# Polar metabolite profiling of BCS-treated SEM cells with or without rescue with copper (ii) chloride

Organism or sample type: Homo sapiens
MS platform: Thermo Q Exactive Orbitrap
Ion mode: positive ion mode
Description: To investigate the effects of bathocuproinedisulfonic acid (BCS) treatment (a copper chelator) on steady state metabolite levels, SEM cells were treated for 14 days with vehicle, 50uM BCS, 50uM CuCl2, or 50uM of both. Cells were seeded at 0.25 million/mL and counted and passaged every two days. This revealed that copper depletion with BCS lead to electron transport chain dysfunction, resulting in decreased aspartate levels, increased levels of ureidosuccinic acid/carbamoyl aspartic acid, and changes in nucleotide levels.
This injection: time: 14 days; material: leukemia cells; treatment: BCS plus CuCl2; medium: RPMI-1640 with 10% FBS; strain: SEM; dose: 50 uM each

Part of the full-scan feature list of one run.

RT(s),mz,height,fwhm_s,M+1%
499,373.074,1.4e5,21,-
499,154.086,1.3e5,21,-
499,317.085,1.2e5,9,-
499,299.074,1.2e5,21,-
499,311.179,1.2e5,25,-
499,139.075,1.2e5,15,-
499,170.045,1.2e5,9,-
499,290.086,1.1e5,19,-
499,178.035,1.1e5,13,-
500,319.041,4.2e5,9,-
500,243.048,3.6e5,33,-
500,273.059,3.0e5,13,-
500,147.040,2.4e5,4,-
500,114.055,1.7e5,12,-
500,347.057,1.7e5,24,-
500,406.130,1.5e5,15,-
500,326.144,1.5e5,6,-
500,211.169,1.1e5,18,-
500,472.238,1.0e5,9,-
502,117.113,5.3e5,15,-
502,106.086,4.1e5,31,-
502,153.090,4.0e5,16,-
502,810.128,3.7e5,13,-
502,174.998,2.7e5,9,-
502,192.087,2.7e5,13,-
502,236.998,1.6e5,9,-
503,258.110,4.8e5,12,-
503,275.135,7.7e4,14,-
503,236.113,6.4e4,8,-
503,231.145,5.9e4,9,-
505,361.207,8.8e4,9,-
505,174.088,6.8e4,11,-
506,322.105,2.0e5,11,-
508,236.150,1.0e5,17,-
508,209.003,9.9e4,11,-
508,123.989,5.9e4,6,-
508,301.089,5.4e4,14,-
509,314.084,4.1e5,11,-
509,666.129,3.0e5,11,23
509,141.999,1.9e5,14,-
509,291.068,9.1e4,20,-
509,181.008,8.1e4,9,-
509,181.033,5.9e4,8,-
509,144.987,5.2e4,9,-
509,166.086,5.2e4,14,-
511,231.097,2.7e5,19,-
511,301.031,1.3e5,11,-
511,391.959,6.1e4,9,-
511,281.106,5.9e4,8,-
511,330.057,5.5e4,8,-
511,172.170,5.2e4,9,-
511,307.026,5.1e4,8,-
512,261.120,6.8e4,12,-
514,231.047,4.0e5,9,-
514,127.050,5.1e4,20,-
515,205.118,2.2e5,10,-
515,201.087,1.7e5,12,-
515,191.103,1.7e5,13,-
515,172.060,1.7e5,16,-
515,302.086,1.4e5,12,-
515,563.108,1.1e5,7,-
515,346.123,7.5e4,9,-
515,435.218,6.7e4,19,-
515,503.230,6.1e4,17,-
517,211.019,6.1e5,21,-
517,370.986,2.1e5,7,-
517,348.068,1.7e5,9,-
517,187.108,1.7e5,12,-
517,226.993,1.5e5,19,-
517,292.014,1.5e5,19,-
517,308.984,1.5e5,19,-
517,545.021,1.0e5,13,-
517,302.243,9.4e4,20,-
517,210.100,8.1e4,17,-
517,271.152,7.1e4,17,-
517,286.248,7.1e4,17,-
517,208.170,6.4e4,18,-
517,245.194,5.4e4,17,-
518,288.055,5.7e5,15,-
518,292.102,4.5e5,9,-
518,215.066,2.5e5,10,-
518,467.043,2.5e5,13,-
518,393.101,1.9e5,12,-
518,287.058,1.6e5,16,-
518,466.046,1.2e5,15,-
518,366.031,1.1e5,21,-
518,219.047,1.0e5,6,-
518,161.107,9.9e4,69,-
518,429.169,9.7e4,6,-
518,304.247,9.5e4,42,-
518,415.083,9.0e4,10,-
518,428.383,8.3e4,19,-
518,156.102,8.1e4,42,-
518,181.122,6.7e4,20,-
518,352.320,6.6e4,19,-
518,96.044,5.3e4,15,-
520,441.170,3.3e5,6,-
520,176.092,1.9e5,10,-
520,138.091,1.9e5,149,-
520,401.212,1.9e5,19,-
520,462.088,1.4e5,9,-
520,190.050,1.3e5,72,-
520,247.093,1.1e5,18,-
520,461.091,9.6e4,7,-
520,386.054,9.3e4,9,-
520,414.122,8.6e4,12,-
520,228.232,7.9e4,22,-
520,123.092,7.6e4,45,-
520,237.169,7.5e4,18,-
520,419.021,7.4e4,10,-
520,522.252,6.1e4,18,-
520,229.118,5.9e4,21,-
521,465.155,6.2e5,9,-
521,379.043,6.0e5,9,-
521,362.073,5.5e5,9,-
521,357.117,5.3e5,9,-
521,379.029,4.4e5,10,-
521,124.073,3.5e5,10,-
521,459.149,3.1e5,9,-
521,366.131,2.7e5,10,-
521,132.055,2.0e5,10,-
521,475.016,1.8e5,9,-
521,323.077,1.4e5,7,-
521,470.061,1.4e5,6,-
521,426.123,1.1e5,9,-
521,794.504,1.1e5,9,-
521,294.099,1.1e5,10,-
521,121.063,1.1e5,7,-
521,280.162,9.9e4,34,-
521,445.176,9.6e4,33,-
521,158.118,9.2e4,21,-
521,760.576,7.4e4,24,-
521,474.128,6.2e4,7,-
521,173.117,5.9e4,22,-
521,175.123,5.7e4,22,-
523,196.064,4.3e5,10,-
523,471.149,3.6e5,9,-
523,397.039,3.6e5,9,-
523,149.044,2.9e5,10,-
523,305.066,2.8e5,10,-
523,374.073,2.7e5,7,-
523,537.103,2.4e5,9,-
523,332.146,2.0e5,10,-
523,384.054,1.7e5,12,-
523,401.024,1.5e5,12,-
523,524.160,1.5e5,9,-
523,378.046,1.5e5,7,-
523,521.119,1.4e5,10,-
523,132.805,1.4e5,9,-
523,377.052,1.4e5,18,-
523,392.084,1.3e5,7,-
523,120.056,1.2e5,33,-
523,356.071,1.2e5,22,-
523,476.105,1.1e5,13,-
523,213.094,1.1e5,18,-
523,112.076,8.8e4,73,-
523,253.067,7.5e4,13,-
523,112.039,7.4e4,24,-
523,74.023,7.1e4,6,-
523,314.146,7.0e4,22,-
523,156.991,6.5e4,21,-
523,370.195,6.4e4,7,-
524,385.051,6.0e5,12,-
524,306.098,4.0e5,10,-
524,136.022,3.7e5,1083,-
524,233.113,2.4e5,10,-
524,184.081,2.3e5,10,-
524,156.077,2.2e5,10,-
524,131.332,1.4e5,9,-
524,612.976,1.4e5,16,-
524,188.129,1.1e5,52,-
524,312.126,1.0e5,13,-
524,317.180,9.8e4,15,-
524,137.096,8.1e4,24,-
526,343.152,4.7e5,15,-
526,430.134,1.2e5,12,-
526,115.075,1.1e5,36,-
526,434.333,9.8e4,49,-
526,118.123,6.8e4,36,-
527,432.141,3.1e5,12,-
527,135.095,2.6e5,12,-
527,375.197,2.2e5,12,-
527,125.096,9.9e4,24,-
527,169.133,9.2e4,27,-
527,270.110,9.1e4,7,-
527,129.147,8.8e4,37,-
527,131.118,6.4e4,18,-
529,251.124,5.3e5,13,-
529,565.996,3.0e5,12,31
529,164.092,2.9e5,15,-
529,452.320,1.2e5,72,-
529,141.091,1.1e5,76,-
529,486.129,1.0e5,9,-
529,193.155,1.0e5,39,-
529,287.076,9.2e4,10,-
529,317.047,8.7e4,19,-
529,330.007,7.7e4,22,-
529,107.070,7.2e4,45,-
529,522.251,5.7e4,9,-
530,296.065,5.5e5,9,-
